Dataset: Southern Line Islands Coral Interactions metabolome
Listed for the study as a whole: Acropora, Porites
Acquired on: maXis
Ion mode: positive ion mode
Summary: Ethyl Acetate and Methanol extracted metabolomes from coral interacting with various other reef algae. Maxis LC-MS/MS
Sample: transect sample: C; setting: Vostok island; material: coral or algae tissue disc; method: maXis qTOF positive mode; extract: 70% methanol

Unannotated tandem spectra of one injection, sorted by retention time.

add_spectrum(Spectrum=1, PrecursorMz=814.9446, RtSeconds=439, mzs=np.array([588.977,488.515,450.483,449.491,419.498,407.364,351.423,350.426,349.424,121.039]), intensities=np.array([18,20,23,22,20,18,27,88,100,20]))

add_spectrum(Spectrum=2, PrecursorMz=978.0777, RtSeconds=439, mzs=np.array([897.031,546.481,532.611,511.613,510.609,467.523,466.527,455.304,451.451,376.326]), intensities=np.array([14,11,16,32,100,16,69,13,12,12]))

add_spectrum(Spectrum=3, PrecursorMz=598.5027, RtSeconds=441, mzs=np.array([557.438,532.595,525.401,524.398,475.485,473.499,443.445,238.145,195.084,177.068]), intensities=np.array([21,16,12,17,32,21,16,15,100,17]))

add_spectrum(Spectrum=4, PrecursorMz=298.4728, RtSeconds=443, mzs=np.array([215.058,196.029,193.064,180.217,165.019,161.082,136.987,124.102,114.137,113.044]), intensities=np.array([41,43,41,45,42,46,100,43,41,41]))

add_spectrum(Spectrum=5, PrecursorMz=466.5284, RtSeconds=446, mzs=np.array([464.501,463.497,370.204,310.318,300.229,255.293,245.289,181.183,159.082,133.121]), intensities=np.array([100,58,57,54,53,56,57,63,52,56]))

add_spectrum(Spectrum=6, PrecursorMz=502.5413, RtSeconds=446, mzs=np.array([460.484,459.482,277.294,273.117,263.231,233.208,179.086,177.069,146.061,115.126]), intensities=np.array([49,100,14,14,14,14,19,16,23,14]))

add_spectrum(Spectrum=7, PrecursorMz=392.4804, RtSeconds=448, mzs=np.array([390.479,389.424,317.360,276.312,248.993,216.992,211.057,189.118,140.057,123.166]), intensities=np.array([46,46,58,100,49,49,46,53,59,50]))

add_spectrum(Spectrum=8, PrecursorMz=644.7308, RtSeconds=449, mzs=np.array([644.726,571.409,544.485,463.457,364.095,361.424,361.326,347.374,209.098,195.082]), intensities=np.array([100,15,14,11,23,15,16,12,18,51]))

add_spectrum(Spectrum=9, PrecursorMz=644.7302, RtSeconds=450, mzs=np.array([571.430,337.298,323.331,293.262,247.243,238.149,219.039,209.117,195.088,109.080]), intensities=np.array([69,54,60,52,52,100,54,52,85,54]))

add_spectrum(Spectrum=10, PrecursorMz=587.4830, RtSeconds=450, mzs=np.array([587.490,484.437,482.448,478.549,404.425,361.365,349.358,230.274,206.186,125.051]), intensities=np.array([100,24,26,14,33,14,15,14,17,14]))

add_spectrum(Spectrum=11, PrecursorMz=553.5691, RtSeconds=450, mzs=np.array([520.612,335.224,223.177,177.211,165.173,142.148,139.174,128.129,117.147,106.110]), intensities=np.array([50,50,52,57,53,50,48,67,48,100]))

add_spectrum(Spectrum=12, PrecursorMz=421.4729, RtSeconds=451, mzs=np.array([419.494,419.466,403.466,297.020,243.784,211.241,173.204,147.190,137.122,134.164]), intensities=np.array([100,56,53,54,51,40,39,55,47,40]))
